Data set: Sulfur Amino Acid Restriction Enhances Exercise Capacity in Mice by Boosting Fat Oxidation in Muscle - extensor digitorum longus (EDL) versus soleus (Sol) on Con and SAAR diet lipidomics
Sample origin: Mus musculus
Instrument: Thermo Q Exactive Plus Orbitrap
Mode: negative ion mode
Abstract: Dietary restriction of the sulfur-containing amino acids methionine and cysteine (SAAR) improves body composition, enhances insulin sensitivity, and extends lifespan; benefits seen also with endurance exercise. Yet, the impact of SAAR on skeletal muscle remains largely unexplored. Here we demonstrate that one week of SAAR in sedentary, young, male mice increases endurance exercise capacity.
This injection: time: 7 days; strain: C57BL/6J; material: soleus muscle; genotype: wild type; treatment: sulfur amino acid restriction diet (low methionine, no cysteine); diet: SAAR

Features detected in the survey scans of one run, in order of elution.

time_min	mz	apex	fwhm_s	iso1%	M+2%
9.48	239.181	6.2e5	11	20	-
9.48	397.369	5.4e5	11	31	-
9.48	369.301	4.7e5	14	24	-
9.48	253.160	3.0e5	8	-	-
9.48	239.144	2.2e5	6	-	-
9.48	535.437	2.1e5	14	-	-
9.48	203.144	1.8e5	8	-	-
9.48	739.402	1.8e5	8	-	-
9.48	616.362	1.7e5	10	-	-
9.48	215.144	1.4e5	8	-	-
9.48	598.433	1.3e5	21	-	-
9.51	695.312	9.3e5	10	41	-
9.51	737.403	4.4e5	11	-	-
9.51	764.423	4.1e5	10	44	-
9.51	597.453	3.6e5	8	-	-
9.51	377.214	3.6e5	10	-	-
9.51	487.356	3.6e5	7	-	-
9.51	313.274	3.4e5	15	-	-
9.51	608.357	2.4e5	10	-	-
9.51	630.377	2.1e5	10	-	-
9.51	671.268	1.9e5	7	-	-
9.51	660.237	1.8e5	8	-	-
9.51	281.176	1.6e5	11	-	-
9.51	715.443	1.6e5	7	-	-
9.51	279.163	1.5e5	24	-	-
9.51	464.212	1.4e5	11	-	-
9.53	718.417	1.1e6	8	46	-
9.53	955.628	7.5e5	7	68	-
9.53	251.202	7.3e5	10	21	-
9.53	585.395	3.8e5	11	-	-
9.53	514.375	3.8e5	11	-	-
9.53	433.331	3.8e5	13	-	-
9.53	567.463	2.9e5	27	-	-
9.53	284.177	2.8e5	4	-	-
9.53	826.488	2.8e5	34	-	-
9.53	975.547	2.8e5	8	-	-
9.53	977.562	2.6e5	21	-	-
9.53	425.327	2.3e5	32	-	-
9.53	521.327	2.3e5	10	-	-
9.53	294.180	2.2e5	10	-	-
9.53	664.965	2.1e5	36	-	-
9.55	300.038	1.1e6	10	55	-
9.55	703.396	1.0e6	10	43	-
9.55	611.411	1.0e6	7	41	-
9.55	935.499	9.9e5	7	66	24
9.55	988.507	9.7e5	6	64	48
9.55	528.182	9.5e5	10	44	-
9.55	393.205	8.6e5	11	24	-
9.55	437.236	8.4e5	10	22	-
9.55	285.243	7.2e5	8	-	-
9.55	464.036	6.6e5	8	14	-
9.55	937.565	6.1e5	7	71	18
9.55	850.458	6.0e5	7	41	-
9.55	439.196	5.8e5	8	-	-
9.55	929.563	5.3e5	13	58	-
9.55	637.366	5.3e5	7	-	-
9.55	484.124	4.9e5	8	-	-
9.55	823.441	4.8e5	8	47	-
9.55	422.230	4.6e5	15	-	-
9.55	477.082	4.3e5	7	-	-
9.55	520.054	4.2e5	10	-	-
9.55	435.177	4.1e5	11	-	-
9.55	732.446	3.9e5	10	40	-
9.55	515.387	3.6e5	13	-	-
9.55	572.417	3.6e5	17	-	-
9.55	955.539	3.6e5	7	-	-
9.55	542.406	3.4e5	11	-	-
9.55	703.494	3.0e5	10	-	-
9.55	553.447	3.0e5	21	-	-
9.55	481.243	2.9e5	7	-	-
9.55	399.127	2.9e5	11	-	-
9.55	463.306	2.9e5	7	-	-
9.55	679.351	2.7e5	7	-	-
9.55	393.338	2.6e5	15	-	-
9.55	641.318	2.5e5	6	-	-
9.55	475.082	2.5e5	7	-	-
9.55	522.051	2.4e5	13	-	-
9.55	369.160	2.3e5	6	-	-
9.55	299.699	2.3e5	7	-	-
9.55	955.583	2.2e5	8	-	-
9.55	257.140	2.1e5	11	-	-
9.55	565.448	1.9e5	67	-	-
9.55	298.709	1.8e5	8	-	-
9.55	545.398	1.3e5	13	-	-
9.58	727.516	8.9e5	10	53	25
9.58	463.283	8.6e5	14	28	-
9.58	629.478	6.8e5	7	-	-
9.58	999.812	6.2e5	11	-	-
9.58	490.302	5.5e5	13	29	-
9.58	624.499	4.9e5	8	63	-
9.58	463.208	4.8e5	13	-	-
9.58	486.121	4.6e5	7	-	-
9.58	431.329	4.5e5	7	-	-
9.58	847.484	4.4e5	13	71	-
9.58	641.406	3.6e5	8	-	-
9.58	956.539	3.5e5	7	95	-
9.58	339.254	3.4e5	15	-	-
9.58	473.165	3.4e5	11	-	-
9.58	675.390	3.2e5	8	-	-
9.58	956.586	2.9e5	11	-	-
9.58	479.283	2.7e5	13	-	-
9.58	474.082	2.6e5	11	-	-
9.58	407.189	2.6e5	8	-	-
9.58	245.103	2.4e5	8	-	-
9.58	698.287	2.2e5	8	-	-
9.58	359.222	2.1e5	7	-	-
9.58	507.405	2.1e5	10	-	-
9.58	516.391	2.0e5	6	-	-
9.58	871.517	1.8e5	28	-	-
9.58	484.088	1.7e5	7	-	-
9.58	471.083	1.4e5	10	-	-
9.60	509.421	1.0e6	17	39	-
9.60	779.622	4.8e5	10	38	-
9.60	787.464	2.9e5	13	-	-
9.60	681.401	2.7e5	8	63	-
9.60	979.574	1.7e5	8	-	-
9.60	359.260	1.6e5	26	-	-
9.60	611.489	1.4e5	17	-	-
9.60	979.843	1.2e5	10	-	-
9.62	539.432	6.0e5	19	41	-
9.62	341.197	3.0e5	8	-	-
9.62	265.217	2.5e5	33	-	-
9.62	488.359	1.9e5	15	-	-
9.62	377.086	1.9e5	19	-	-
9.62	447.346	1.8e5	8	-	-
9.62	242.176	1.7e5	44	-	-
9.62	243.160	1.3e5	29	-	-
9.62	411.215	1.3e5	17	-	-
9.65	239.202	8.6e5	18	16	-
9.65	738.291	6.9e5	7	40	55
9.65	886.508	4.4e5	48	-	-
9.65	957.596	4.0e5	8	87	-
9.65	609.474	2.2e5	18	-	-
9.65	340.294	1.9e5	13	-	-
9.65	638.515	1.7e5	8	-	-
9.65	273.135	1.5e5	18	-	-
9.65	469.332	1.4e5	14	-	-
9.65	573.420	1.3e5	14	-	-
9.65	586.433	1.3e5	19	-	-
9.65	277.144	1.2e5	10	-	-
9.67	741.531	9.2e5	8	42	-
9.67	971.613	6.5e5	6	66	-
9.67	596.393	6.0e5	10	38	-
9.67	647.408	5.8e5	6	39	-
9.67	793.635	4.1e5	6	61	-
9.67	831.489	2.5e5	8	-	-
9.67	387.290	2.2e5	22	-	-
9.67	355.322	1.8e5	25	-	-
9.67	353.200	1.4e5	24	-	-
9.69	985.629	1.0e6	7	73	26
9.69	542.197	8.4e5	8	48	-
9.69	453.212	4.0e5	10	-	-
9.69	449.192	3.9e5	11	-	-
9.69	236.105	3.6e5	28	-	-
9.69	498.140	3.1e5	8	-	-
9.69	493.298	2.9e5	10	25	-
9.69	717.411	2.9e5	8	-	-
9.69	427.307	2.5e5	17	-	-
9.69	766.644	2.4e5	6	-	-
9.69	769.454	2.4e5	8	58	-
9.69	707.381	2.3e5	7	-	-
9.69	868.498	2.3e5	42	65	-
9.69	612.448	2.2e5	8	-	-
9.69	349.275	2.2e5	38	-	-
9.69	689.406	2.2e5	13	-	-
9.69	834.465	2.2e5	8	-	-
9.69	457.317	2.2e5	11	-	-
9.69	487.392	2.1e5	7	-	-
9.69	425.231	2.0e5	8	-	-
9.69	413.142	1.9e5	7	-	-
9.69	495.259	1.9e5	8	-	-
9.69	491.098	1.6e5	19	-	-
9.69	581.442	1.5e5	15	-	-
9.72	451.252	8.6e5	11	30	-
9.72	465.304	6.7e5	13	37	-
9.72	979.614	6.3e5	7	74	-
9.72	731.426	5.7e5	10	50	-
9.72	478.052	4.1e5	18	34	-
9.72	465.395	4.1e5	17	33	-
9.72	391.230	3.9e5	19	-	-
9.72	765.640	3.0e5	7	-	-
9.72	487.181	2.9e5	18	-	-
9.72	544.421	2.9e5	11	-	-
9.72	665.398	2.8e5	7	66	-
9.72	997.587	2.3e5	6	-	-
9.72	500.136	2.0e5	7	-	-
9.72	655.333	1.9e5	17	-	-
9.72	298.193	1.8e5	6	-	-
9.72	363.291	1.8e5	47	-	-
9.72	721.564	1.7e5	6	-	-
9.72	411.384	1.7e5	11	-	-
9.72	377.231	1.5e5	8	-	-
9.74	481.426	9.9e5	10	32	-
9.74	611.469	9.4e5	7	43	-
9.74	633.450	6.1e5	8	47	-
9.74	511.437	4.2e5	15	35	-
9.74	397.332	3.4e5	14	-	-
9.74	523.437	2.3e5	26	-	-
9.74	748.585	2.2e5	8	-	-
9.74	870.513	2.1e5	43	-	-
